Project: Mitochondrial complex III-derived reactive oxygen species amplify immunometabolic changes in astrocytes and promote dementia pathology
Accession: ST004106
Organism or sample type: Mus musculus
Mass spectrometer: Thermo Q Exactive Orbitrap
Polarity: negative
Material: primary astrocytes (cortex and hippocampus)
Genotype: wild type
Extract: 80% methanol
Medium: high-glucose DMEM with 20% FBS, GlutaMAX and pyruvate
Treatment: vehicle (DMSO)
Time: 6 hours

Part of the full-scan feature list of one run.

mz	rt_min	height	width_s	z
440.008	16.87	7.1e4	14	1
316.890	16.87	6.6e4	63	-
274.872	16.87	6.4e4	57	-
364.026	16.87	3.6e4	13	-
202.943	16.89	7.5e4	29	-
418.039	16.89	6.9e4	17	-
462.005	16.89	4.5e4	13	-
121.031	16.91	7.7e4	267	-
425.040	16.91	4.9e4	59	-
204.938	16.91	3.4e4	27	-
136.892	16.94	1.1e5	89	-
216.853	16.94	5.7e4	43	-
135.895	16.94	4.1e4	58	-
143.916	16.94	4.0e4	58	-
117.929	16.96	3.2e5	93	-
229.954	16.96	4.9e4	27	-
180.017	16.96	4.0e4	137	-
118.927	16.98	9.1e4	84	-
298.919	16.98	8.3e4	70	-
134.895	17.00	3.3e5	96	-
273.883	17.00	1.5e5	58	-
141.056	17.00	2.8e4	178	-
192.911	17.02	2.6e5	82	-
196.903	17.02	2.0e5	63	-
156.912	17.02	8.4e4	8	-
350.860	17.04	8.1e4	56	-
197.895	17.04	3.1e4	63	-
402.975	17.07	4.7e4	67	-
312.903	17.07	3.9e4	78	-
114.934	17.09	1.5e5	91	-
380.922	17.11	5.1e4	65	-
358.940	17.13	5.9e4	67	-
270.889	17.13	4.0e4	56	-
414.851	17.13	3.1e4	69	-
121.041	17.13	2.8e4	155	-
100.986	17.18	3.4e4	241	-
364.960	17.18	2.8e4	61	-
262.961	17.22	3.4e4	69	-
394.906	17.22	3.1e4	70	-
196.910	17.24	6.4e4	64	-
127.001	17.26	6.5e4	108	-
256.950	17.26	3.2e4	67	-
194.898	17.26	2.9e4	48	-
201.018	17.26	2.8e4	20	-
344.038	17.29	2.9e4	68	-
263.035	17.31	8.3e4	174	-
261.964	17.31	3.3e4	70	-
298.931	17.33	9.2e4	72	-
116.972	17.33	4.9e4	42	-
299.002	17.33	4.3e4	87	-
430.873	17.33	3.8e4	67	-
220.971	17.33	3.1e4	97	-
342.966	17.35	1.2e5	67	-
291.027	17.35	5.4e4	262	-
418.878	17.35	3.2e4	64	-
484.977	17.35	3.1e4	59	-
278.934	17.35	3.0e4	68	-
274.881	17.37	6.7e4	56	-
172.970	17.37	2.8e4	103	-
137.003	17.39	1.6e5	166	-
396.895	17.39	4.0e4	68	-
194.896	17.39	3.3e4	85	-
256.991	17.42	8.9e4	156	-
424.969	17.42	4.7e4	60	-
388.891	17.42	3.5e4	51	-
166.054	17.42	2.8e4	175	-
112.937	17.46	1.9e5	16	-
343.037	17.46	8.4e4	68	-
328.925	17.48	1.7e5	72	-
260.975	17.48	1.5e5	72	-
270.102	17.48	9.7e4	288	-
320.984	17.48	8.0e4	67	-
99.006	17.50	2.6e5	251	-
406.902	17.50	2.1e5	75	1
187.010	17.50	1.2e5	270	-
223.020	17.50	8.8e4	67	-
320.971	17.50	6.5e4	72	-
222.028	17.50	6.1e4	148	1
292.958	17.50	6.0e4	82	-
336.898	17.50	3.3e4	68	-
305.023	17.50	3.3e4	65	-
447.034	17.53	3.7e4	56	-
283.028	17.55	3.8e5	69	-
365.031	17.55	1.2e5	60	1
214.981	17.55	6.1e4	106	-
285.026	17.55	5.6e4	70	-
254.883	17.55	3.9e4	43	-
329.924	17.55	3.1e4	67	-
246.981	17.55	2.7e4	67	-
196.976	17.55	2.7e4	11	-
